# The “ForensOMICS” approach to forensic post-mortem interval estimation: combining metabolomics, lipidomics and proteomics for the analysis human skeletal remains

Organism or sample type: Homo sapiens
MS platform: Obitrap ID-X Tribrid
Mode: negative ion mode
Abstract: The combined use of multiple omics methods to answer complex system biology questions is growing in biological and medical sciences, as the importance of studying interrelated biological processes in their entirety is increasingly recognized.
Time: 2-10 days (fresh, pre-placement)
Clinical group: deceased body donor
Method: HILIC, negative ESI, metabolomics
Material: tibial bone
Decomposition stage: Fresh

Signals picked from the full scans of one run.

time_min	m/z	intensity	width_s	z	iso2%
9.82	920.596	3.6e4	9	-	-
9.82	991.734	3.2e4	8	-	-
9.82	965.718	3.0e4	7	-	-
9.82	776.811	2.9e4	7	-	-
9.83	724.643	7.0e4	6	1	-
9.83	654.602	6.1e4	5	1	-
9.85	668.594	1.0e5	2	-	-
9.85	992.658	6.8e4	5	1	-
9.85	979.721	5.7e4	25	1	-
9.85	790.600	4.6e4	5	-	-
9.85	1027.776	4.2e4	49	-	-
9.85	624.593	4.1e4	5	-	-
9.85	702.808	3.1e4	10	-	-
9.85	793.608	3.0e4	5	-	-
9.86	929.697	1.3e5	11	-	-
9.86	697.800	9.6e4	4	-	-
9.86	687.492	9.6e4	4	-	-
9.86	705.595	9.4e4	3	-	-
9.86	690.602	8.3e4	4	1	-
9.86	844.631	7.7e4	9	1	-
9.86	997.680	6.2e4	9	-	-
9.86	699.630	3.7e4	3	-	-
9.87	726.538	1.3e5	5	1	104
9.87	736.642	6.7e4	3	1	-
9.87	940.794	5.7e4	4	1	-
9.87	800.643	5.4e4	6	1	-
9.87	804.601	5.0e4	5	-	-
9.87	688.486	4.2e4	6	-	-
9.88	1036.807	9.5e4	19	-	-
9.89	818.562	7.2e4	5	1	-
9.89	692.391	6.1e4	5	1	-
9.89	744.581	4.7e4	5	-	-
9.89	447.907	4.3e4	12	-	-
9.89	692.823	3.9e4	5	-	-
9.89	1060.826	3.4e4	23	1	-
9.89	842.561	2.9e4	6	-	-
9.90	664.588	6.7e4	4	1	-
9.91	802.579	1.2e5	6	-	-
9.91	702.637	4.2e4	5	-	-
9.92	792.546	4.8e4	5	1	57
9.93	1009.785	1.3e5	18	1	-
9.93	796.558	1.0e5	5	-	-
9.93	728.638	1.0e5	5	1	-
9.93	733.582	9.7e4	9	-	-
9.93	724.560	9.6e4	5	1	-
9.93	732.579	9.0e4	5	-	-
9.93	832.667	7.8e4	5	-	-
9.93	708.605	7.3e4	5	-	-
9.93	696.611	5.7e4	3	1	-
9.93	914.780	5.7e4	5	-	-
9.93	778.588	4.5e4	7	-	-
9.93	774.625	3.3e4	3	-	-
9.94	671.494	9.3e4	2	-	-
9.94	661.764	9.1e4	3	-	-
9.94	700.522	9.1e4	5	1	81
9.94	679.579	7.5e4	3	1	-
9.94	803.581	7.5e4	5	-	-
9.94	942.694	4.2e4	5	-	-
9.94	952.747	3.0e4	7	-	-
9.94	469.911	2.9e4	16	-	-
9.95	875.709	4.6e4	11	-	-
9.96	895.676	1.0e5	8	-	-
9.97	941.691	5.0e4	11	-	-
9.98	897.678	5.1e4	7	-	-
9.99	698.628	1.0e5	6	1	-
9.99	1037.809	4.9e4	18	-	-
9.99	477.342	3.4e4	35	-	-
9.99	751.407	2.9e4	13	-	-
10.00	896.680	6.4e4	10	-	-
10.01	858.699	4.4e4	5	-	-
10.03	1005.734	3.4e4	21	-	-
10.05	962.769	6.8e4	11	-	-
10.06	723.624	9.8e4	5	1	-
10.06	971.706	5.1e4	12	-	-
10.06	820.609	3.5e4	2	-	-
10.06	358.859	3.2e4	33	-	-
10.06	751.500	3.1e4	16	-	-
10.07	712.627	5.7e4	3	-	-
10.07	1046.768	3.1e4	4	1	-
10.08	686.604	1.4e5	6	1	-
10.08	768.670	4.3e4	5	1	-
10.08	995.800	4.1e4	12	-	-
10.09	762.620	7.7e4	5	1	-
10.09	717.567	3.4e4	31	-	-
10.10	974.726	1.2e5	13	-	-
10.10	1007.750	7.9e4	10	1	-
10.10	951.723	5.0e4	8	-	-
10.10	870.701	3.3e4	5	-	-
10.11	738.659	1.3e5	5	1	17
10.11	728.630	4.6e4	6	-	-
10.12	908.701	3.3e4	10	-	-
10.13	736.605	4.8e4	5	1	-
10.13	394.261	9.4e4	29	-	-
10.13	690.638	6.2e4	7	1	-
10.13	555.476	3.7e4	5	-	-
10.13	462.878	2.9e4	40	-	-
10.14	907.706	7.3e4	22	-	-
10.14	780.630	3.1e4	5	1	-
10.15	702.614	1.2e5	5	1	35
10.16	729.633	4.0e4	8	-	-
